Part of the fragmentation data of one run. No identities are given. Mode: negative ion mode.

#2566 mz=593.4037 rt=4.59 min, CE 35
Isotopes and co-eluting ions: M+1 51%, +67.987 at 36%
- 107.0987   88
- 170.9752   85
- 457.9536   91
- 469.1419   100

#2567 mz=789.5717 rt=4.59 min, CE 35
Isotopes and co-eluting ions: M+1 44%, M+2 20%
- 107.1055   6
- 136.0226   7
- 177.9913   10
- 207.1909   9
- 220.8561   11
- 321.1880   10
- 342.0999   10
- 381.7343   10
- 455.2173   12
- 486.4045   46
- 504.4150   30
- 534.4259   24
- 689.7218   10
- 743.5661   100

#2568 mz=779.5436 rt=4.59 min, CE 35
- 90.9992   43
- 95.9763   46
- 105.0476   46
- 125.0592   57
- 128.1130   52
- 143.9615   64
- 153.1952   63
- 215.0452   60
- 307.1801   81
- 364.1675   86
- 380.9230   83
- 533.8393   79
- 692.8268   92
- 744.5695   100

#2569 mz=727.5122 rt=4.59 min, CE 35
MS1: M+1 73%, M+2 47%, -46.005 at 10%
- 207.7692   17
- 239.0006   16
- 250.7435   15
- 299.1245   14
- 430.0898   15
- 448.3911   36
- 466.4034   57
- 691.5407   89
- 727.5177   100

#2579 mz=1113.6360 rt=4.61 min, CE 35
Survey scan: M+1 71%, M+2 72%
- 124.9419   12
- 126.0645   11
- 230.7889   13
- 246.0891   13
- 282.9024   13
- 316.3522   19
- 351.0533   15
- 536.2493   34
- 559.7025   17
- 722.8685   19
- 895.5448   15
- 1033.6368   21
- 1077.6594   100

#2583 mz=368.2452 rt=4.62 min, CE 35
- 110.9000   10
- 152.0533   10
- 156.9982   16
- 161.9081   15
- 183.0495   24
- 199.0449   25
- 224.0759   53
- 266.0127   13
- 268.0654   18
- 296.0964   61
- 324.0917   100

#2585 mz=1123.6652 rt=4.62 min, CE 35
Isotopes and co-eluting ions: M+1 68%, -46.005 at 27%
- 106.9021   9
- 149.8179   12
- 167.9919   14
- 234.0069   14
- 266.8875   14
- 303.6786   14
- 338.1572   17
- 395.1080   16
- 556.9900   16
- 576.3126   18
- 731.3328   18
- 753.2512   15
- 823.1818   16
- 1033.6318   39
- 1077.6594   100

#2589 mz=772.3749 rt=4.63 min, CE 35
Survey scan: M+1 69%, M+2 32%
- 100.9330   68
- 107.0578   21
- 115.0368   25
- 115.9200   30
- 158.9746   84
- 163.9810   30
- 208.9861   31
- 277.7249   36
- 318.7173   34
- 328.9815   33
- 462.2848   100
- 493.3470   38
- 594.3821   91
- 608.3430   35
- 694.3968   41
- 726.4772   64

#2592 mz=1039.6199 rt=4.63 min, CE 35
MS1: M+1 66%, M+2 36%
- 106.9807   9
- 109.0014   8
- 121.0141   10
- 202.1651   11
- 210.9922   11
- 234.7991   11
- 359.2976   16
- 959.6222   35
- 983.1366   18
- 1003.6415   100

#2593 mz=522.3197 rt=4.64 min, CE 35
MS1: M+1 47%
- 106.9483   97
- 221.7920   98
- 325.2191   87
- 390.0163   100
- 399.8991   81

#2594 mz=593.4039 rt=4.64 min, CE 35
- 81.8721   12
- 93.7170   15
- 93.8463   12
- 122.7030   14
- 173.4006   47
- 173.4099   100
- 230.5137   14
- 304.9101   14
- 554.9911   14

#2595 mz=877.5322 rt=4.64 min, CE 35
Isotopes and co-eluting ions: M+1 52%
- 100.9329   67
- 111.8832   12
- 113.0242   13
- 115.9200   38
- 122.9082   15
- 147.1451   15
- 158.9743   100
- 162.1174   15
- 199.9759   20
- 226.1592   18
- 426.1389   21
- 436.7001   20
- 438.1598   20
- 503.2569   24
- 510.3202   20
- 552.4821   25
- 617.1621   24
- 670.8340   22

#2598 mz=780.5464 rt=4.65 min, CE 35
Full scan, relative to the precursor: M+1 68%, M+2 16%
- 107.0626   48
- 112.0594   45
- 114.1302   44
- 128.1395   39
- 152.0821   53
- 384.1618   66
- 460.0241   66
- 524.5577   67
- 605.0189   74
- 726.8713   73
- 780.5403   100

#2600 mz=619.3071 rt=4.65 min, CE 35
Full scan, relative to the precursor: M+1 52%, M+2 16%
- 78.9023   12
- 100.9330   67
- 115.9199   49
- 146.0738   10
- 158.9746   100
- 169.9940   11
- 278.9146   18
- 392.8284   11
- 467.7289   12
- 573.3467   16
- 612.9473   11

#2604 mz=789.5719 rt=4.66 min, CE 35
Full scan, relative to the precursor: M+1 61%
- 109.0685   14
- 124.8778   14
- 183.8576   14
- 185.9881   14
- 197.1149   14
- 206.8790   16
- 212.7493   14
- 328.0768   18
- 362.2338   16
- 398.0174   21
- 486.4057   38
- 500.1931   18
- 504.4155   38
- 506.4428   19
- 643.3907   18
- 743.5671   100
- 760.1391   20
- 768.9434   19

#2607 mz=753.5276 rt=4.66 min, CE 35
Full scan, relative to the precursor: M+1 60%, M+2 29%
- 106.9750   5
- 122.9176   6
- 136.0940   7
- 168.1134   9
- 241.8537   9
- 258.9668   8
- 296.9170   8
- 337.3661   9
- 401.1383   8
- 411.2595   10
- 474.4043   41
- 478.3981   12
- 492.4149   39
- 511.5169   9
- 522.4250   13
- 717.5510   100
- 753.5264   86

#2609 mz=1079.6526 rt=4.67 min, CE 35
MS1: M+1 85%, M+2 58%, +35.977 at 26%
- 103.9899   4
- 107.0311   5
- 154.9964   7
- 180.0418   9
- 250.2181   8
- 258.1583   8
- 293.8560   9
- 538.1073   10
- 788.6855   9
- 869.6570   10
- 881.8353   9
- 999.6503   42
- 1043.6733   100

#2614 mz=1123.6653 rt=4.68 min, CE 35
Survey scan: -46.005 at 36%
- 107.0734   25
- 140.8252   27
- 161.0376   36
- 199.0229   30
- 318.3166   34
- 1077.6541   100

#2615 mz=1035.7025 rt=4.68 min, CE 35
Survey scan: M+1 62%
- 112.0195   20
- 195.9910   28
- 235.1421   31
- 257.9443   25
- 368.3008   29
- 580.4394   38
- 602.2393   29
- 702.9730   29
- 880.1210   30
- 901.6439   58
- 945.6721   100
- 989.6974   33

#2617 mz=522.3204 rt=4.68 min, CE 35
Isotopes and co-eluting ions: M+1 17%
- 70.8768   75
- 75.0379   82
- 97.1003   93
- 112.9850   100
- 133.8217   88
- 279.2119   78
- 483.8247   93

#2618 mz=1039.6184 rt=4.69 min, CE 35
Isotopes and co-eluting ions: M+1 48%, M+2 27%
- 107.1031   16
- 156.0273   21
- 161.1721   23
- 169.9376   20
- 204.8884   25
- 252.8703   28
- 355.1617   24
- 619.9789   26
- 1003.6412   100

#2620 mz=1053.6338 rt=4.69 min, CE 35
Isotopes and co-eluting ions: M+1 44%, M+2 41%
- 103.0005   6
- 104.1304   7
- 106.9722   6
- 107.0542   6
- 120.9303   6
- 127.8991   6
- 185.0700   9
- 187.9608   8
- 229.8762   9
- 373.2114   10
- 418.2082   13
- 471.0872   12
- 495.1089   10
- 536.2484   12
- 797.4722   11
- 973.6345   43
- 1017.6583   100

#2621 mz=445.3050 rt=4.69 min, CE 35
- 68.9952   32
- 80.0089   5
- 112.9850   100
- 389.0920   6

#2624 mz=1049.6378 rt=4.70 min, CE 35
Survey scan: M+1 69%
- 121.9120   13
- 124.8784   14
- 126.8502   13
- 131.0705   15
- 142.0313   15
- 184.9787   16
- 392.1848   22
- 397.0964   19
- 500.3327   20
- 574.0770   21
- 581.0751   24
- 598.2538   24
- 621.7178   21
- 1003.6274   100

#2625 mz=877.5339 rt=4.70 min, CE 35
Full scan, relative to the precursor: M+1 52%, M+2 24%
- 92.0650   9
- 100.9329   42
- 101.0253   12
- 109.8866   13
- 115.9200   33
- 134.0804   14
- 158.9745   100
- 159.0949   17
- 168.9470   19
- 205.8002   20
- 221.8125   18
- 225.2831   17
- 279.0763   18
- 372.6878   24
- 438.0659   22
- 472.1836   21
- 545.6680   22

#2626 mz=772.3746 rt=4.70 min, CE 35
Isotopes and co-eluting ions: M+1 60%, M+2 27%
- 100.9330   90
- 115.9201   46
- 120.1420   19
- 124.8771   23
- 125.0728   22
- 133.1164   21
- 158.9746   62
- 203.9032   24
- 206.9444   25
- 207.8939   24
- 211.8693   28
- 383.0050   30
- 462.2841   84
- 563.6349   33
- 594.3795   100
- 660.5507   28
- 720.2475   27
- 734.1445   32

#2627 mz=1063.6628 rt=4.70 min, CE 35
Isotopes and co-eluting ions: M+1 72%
- 147.0622   7
- 183.0085   8
- 184.2089   7
- 319.0295   9
- 355.3811   9
- 418.2061   13
- 500.7529   9
- 839.9028   10
- 973.6328   38
- 1017.6556   100

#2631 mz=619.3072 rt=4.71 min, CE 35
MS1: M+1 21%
- 92.8997   33
- 100.9330   55
- 106.0142   30
- 116.8496   32
- 147.1029   26
- 158.9748   100
- 241.1438   29
- 259.0782   28
- 278.9128   31
- 573.3421   35

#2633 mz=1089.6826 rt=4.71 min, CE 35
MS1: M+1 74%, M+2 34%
- 124.9004   9
- 124.9248   9
- 571.6097   14
- 849.2848   13
- 1000.6519   23
- 1044.6776   100

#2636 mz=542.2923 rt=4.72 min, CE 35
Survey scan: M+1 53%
- 100.9330   98
- 115.9199   38
- 146.9045   12
- 148.0271   9
- 154.8528   9
- 158.9746   100
- 247.2224   11
- 266.2569   11

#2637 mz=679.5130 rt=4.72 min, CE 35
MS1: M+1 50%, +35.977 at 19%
- 102.9629   5
- 206.9693   5
- 217.7734   5
- 316.6869   5
- 517.4609   26
- 679.5128   100

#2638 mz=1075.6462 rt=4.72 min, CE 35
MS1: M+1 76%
- 106.0951   7
- 107.0555   5
- 115.0298   5
- 116.1116   5
- 147.1264   7
- 159.0557   9
- 222.8985   8
- 299.2773   10
- 395.9275   10
- 401.2830   12
- 750.8358   11
- 919.0751   12
- 1029.6405   100

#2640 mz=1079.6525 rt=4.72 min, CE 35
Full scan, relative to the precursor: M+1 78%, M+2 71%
- 106.9044   4
- 126.9238   5
- 168.0905   5
- 170.2067   6
- 220.2372   5
- 228.0964   5
- 391.4729   6
- 418.2085   10
- 510.2035   7
- 536.2499   11
- 562.2721   7
- 677.3286   10
- 931.0760   8
- 981.6398   8
- 999.6487   57
- 1025.6708   7
- 1043.6753   100

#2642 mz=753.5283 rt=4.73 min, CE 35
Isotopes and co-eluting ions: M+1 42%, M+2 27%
- 110.0737   12
- 116.9996   12
- 204.9312   17
- 269.3071   21
- 277.1741   21
- 282.7374   20
- 285.1201   18
- 342.1377   19
- 369.7013   20
- 388.9227   18
- 416.7913   18
- 455.0783   19
- 492.4148   25
- 522.4251   21
- 523.3725   20
- 690.0424   19
- 717.5502   100
- 753.5268   60

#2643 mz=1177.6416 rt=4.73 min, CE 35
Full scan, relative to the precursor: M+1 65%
- 113.1139   45
- 115.9199   50
- 117.9472   45
- 158.9747   100
- 181.1934   58
- 183.8801   53
- 183.9986   57
- 196.2235   55
- 220.9322   61
- 308.1340   61
- 309.7755   61
- 339.8697   73
- 619.0707   67
- 661.6731   84
- 700.5742   66
- 865.1969   76
- 940.8694   81

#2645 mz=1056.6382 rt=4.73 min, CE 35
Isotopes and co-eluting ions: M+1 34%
- 106.9726   12
- 177.8873   10
- 207.1413   9
- 226.8924   12
- 280.9748   14
- 451.9052   12
- 471.6942   14
- 974.6368   41
- 1018.6631   100

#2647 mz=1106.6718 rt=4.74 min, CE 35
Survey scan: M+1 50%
- 119.0054   33
- 187.9605   53
- 252.1818   46
- 279.0673   47
- 721.9271   48
- 838.9139   57
- 999.6535   77
- 1038.9410   51
- 1043.6738   100

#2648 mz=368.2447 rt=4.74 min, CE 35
- 71.8904   13
- 84.9845   14
- 97.1064   14
- 104.9633   15
- 117.0865   13
- 156.9978   19
- 163.2103   11
- 164.1242   13
- 183.0497   15
- 188.1383   12
- 199.0442   40
- 224.0759   50
- 268.0663   26
- 296.0966   48
- 324.0913   100
- 358.7064   13

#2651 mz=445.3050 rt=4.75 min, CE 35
- 68.9952   38
- 74.8770   6
- 104.9533   9
- 107.0195   8
- 112.9849   100
- 118.9667   6
- 139.0467   7
- 183.8264   7

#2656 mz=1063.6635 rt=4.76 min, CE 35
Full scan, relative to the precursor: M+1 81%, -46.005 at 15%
- 152.1521   5
- 160.0517   5
- 240.2010   5
- 262.8369   5
- 266.0984   6
- 536.2498   9
- 666.3749   7
- 677.3275   10
- 712.3599   6
- 794.6043   6
- 796.7114   7
- 866.0342   6
- 973.6326   33
- 1017.6566   100
- 1024.0375   6

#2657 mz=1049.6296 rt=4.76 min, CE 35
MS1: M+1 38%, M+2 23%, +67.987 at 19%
- 106.9956   12
- 126.1664   12
- 131.9114   13
- 193.1835   16
- 243.7249   15
- 345.4229   18
- 391.1444   17
- 455.5337   20
- 602.6183   20
- 619.2278   21
- 836.5369   21
- 1003.6243   100

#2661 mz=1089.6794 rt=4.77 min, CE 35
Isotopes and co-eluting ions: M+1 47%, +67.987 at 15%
- 106.9115   7
- 225.8532   8
- 256.2092   8
- 304.6696   8
- 328.8467   8
- 338.9392   8
- 374.1841   9
- 384.0074   9
- 407.9786   8
- 439.8481   10
- 646.4958   8
- 689.0206   8
- 761.6896   8
- 999.6497   27
- 1043.6738   100
- 1083.9744   8

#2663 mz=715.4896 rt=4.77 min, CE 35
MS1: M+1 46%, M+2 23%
- 203.8310   11
- 337.8531   11
- 421.1417   12
- 517.4664   13
- 553.8568   13
- 646.5854   12
- 679.5186   100

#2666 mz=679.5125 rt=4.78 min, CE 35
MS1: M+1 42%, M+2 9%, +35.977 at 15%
- 101.0235   3
- 106.9028   4
- 138.1382   3
- 176.1653   2
- 192.9817   3
- 199.1182   2
- 201.0253   3
- 249.8739   3
- 517.4601   23
- 562.4626   5
- 679.5128   100

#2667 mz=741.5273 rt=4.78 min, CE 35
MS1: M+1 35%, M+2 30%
- 104.0485   7
- 161.0436   11
- 182.8955   9
- 198.2458   8
- 360.3437   12
- 448.3885   31
- 466.3990   36
- 469.3189   11
- 504.2004   11
- 705.5506   100
- 741.5278   72

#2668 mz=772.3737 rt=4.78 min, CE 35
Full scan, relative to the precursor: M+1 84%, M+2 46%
- 91.9653   20
- 94.9225   17
- 94.9264   16
- 100.9330   58
- 106.9378   19
- 108.1093   21
- 115.9200   48
- 140.1135   23
- 158.9746   100
- 228.8887   33
- 253.1907   29
- 370.2401   29
- 449.2799   31
- 462.2851   77
- 594.3817   95
- 692.7078   34
- 726.4797   75

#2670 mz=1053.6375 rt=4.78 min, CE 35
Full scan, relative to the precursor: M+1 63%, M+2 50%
- 172.1082   6
- 180.9460   5
- 208.1192   5
- 209.9162   5
- 214.1183   8
- 347.7100   6
- 386.1142   5
- 418.2038   9
- 504.8379   6
- 532.3575   6
- 536.2462   8
- 567.7367   6
- 677.3262   7
- 686.6013   6
- 753.2519   7
- 814.0038   6
- 973.6337   43
- 1017.6593   100

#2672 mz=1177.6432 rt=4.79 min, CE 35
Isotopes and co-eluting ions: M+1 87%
- 117.8645   62
- 160.8054   64
- 209.0999   74
- 222.9713   90
- 377.8018   82
- 551.7303   100

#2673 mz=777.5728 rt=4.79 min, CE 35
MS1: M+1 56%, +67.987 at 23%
- 103.0744   4
- 104.9425   4
- 114.0457   4
- 140.0707   5
- 155.1853   5
- 159.1573   5
- 168.1133   7
- 231.0409   7
- 280.0245   6
- 380.7011   7
- 387.8950   6
- 474.4051   24
- 492.4145   27
- 522.4283   13
- 731.5659   100
- 769.2196   8

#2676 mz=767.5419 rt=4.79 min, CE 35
- 217.9238   16
- 220.2747   18
- 269.0438   21
- 309.3067   19
- 474.4044   56
- 492.4147   73
- 731.5657   100
- 767.5438   86

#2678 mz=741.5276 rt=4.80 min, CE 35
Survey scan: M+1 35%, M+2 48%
- 109.9922   11
- 207.9858   18
- 217.9318   20
- 247.3045   19
- 266.2662   21
- 400.7904   20
- 403.7470   22
- 449.3894   32
- 466.4025   21
- 467.4036   29
- 497.4122   22
- 641.5793   20
- 702.6801   20
- 706.5538   100

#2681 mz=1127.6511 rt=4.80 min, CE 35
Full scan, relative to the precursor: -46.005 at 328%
- 163.0934   34
- 240.8176   32
- 288.7237   37
- 301.3597   35
- 305.9419   34
- 409.8755   35
- 517.5924   38
- 891.2141   42
- 1001.1523   45
- 1091.6760   100

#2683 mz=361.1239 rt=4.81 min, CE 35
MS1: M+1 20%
- 61.9878   100
- 63.8914   8
- 80.0912   9
- 90.0026   7
- 126.9550   7

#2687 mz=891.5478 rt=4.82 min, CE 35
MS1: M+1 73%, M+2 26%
- 95.8921   13
- 100.9330   97
- 106.9312   16
- 115.9200   54
- 158.9745   100
- 302.9808   38
- 326.0111   31
- 400.7972   32
- 543.5645   28
- 550.2194   28
- 574.9011   33
- 690.3484   36
- 768.9883   33
- 774.0947   31
- 824.9852   31

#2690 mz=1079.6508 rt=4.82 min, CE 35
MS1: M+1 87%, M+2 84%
- 105.0276   8
- 123.9745   11
- 144.1298   12
- 155.9910   11
- 199.9596   13
- 304.9862   13
- 348.7773   16
- 383.8900   15
- 521.1626   17
- 999.6501   40
- 1043.6742   100

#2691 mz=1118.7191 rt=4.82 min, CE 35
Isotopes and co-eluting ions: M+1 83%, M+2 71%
- 126.0015   23
- 126.9039   23
- 140.0451   28
- 159.2083   30
- 167.8862   36
- 179.0308   34
- 328.6810   37
- 456.3273   46
- 560.3126   39
- 984.0392   40
- 1038.7153   100
- 1082.7443   45

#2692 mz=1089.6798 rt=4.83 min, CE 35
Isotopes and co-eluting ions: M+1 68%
- 106.9687   18
- 119.8865   19
- 195.1199   27
- 204.8475   31
- 277.8441   26
- 399.9407   32
- 458.1240   34
- 475.4045   32
- 600.8343   26
- 999.6561   36
- 1043.6724   100

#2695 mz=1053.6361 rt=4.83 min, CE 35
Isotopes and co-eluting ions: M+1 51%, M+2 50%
- 106.9721   10
- 106.9777   8
- 112.0179   8
- 124.0198   9
- 148.8326   9
- 189.9891   11
- 222.7898   10
- 288.0553   12
- 343.0983   12
- 406.4387   11
- 446.6581   12
- 563.0513   14
- 972.3103   15
- 973.6306   38
- 1017.6602   100

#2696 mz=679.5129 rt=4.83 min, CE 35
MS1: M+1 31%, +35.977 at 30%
- 120.9139   8
- 124.9428   9
- 193.8370   8
- 308.2216   9
- 517.4615   23
- 679.5139   100

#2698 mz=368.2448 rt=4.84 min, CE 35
- 106.9612   18
- 141.9507   18
- 149.1765   18
- 183.0495   24
- 224.0759   46
- 296.0962   60
- 324.0916   100

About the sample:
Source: Homo sapiens
Acquired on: Obitrap ID-X Tribrid
Time: 834 days post-mortem
Material: tibial bone
Decomposition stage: Skeletonised
Clinical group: deceased body donor
Method: HILIC, negative ESI, metabolomics
Dataset: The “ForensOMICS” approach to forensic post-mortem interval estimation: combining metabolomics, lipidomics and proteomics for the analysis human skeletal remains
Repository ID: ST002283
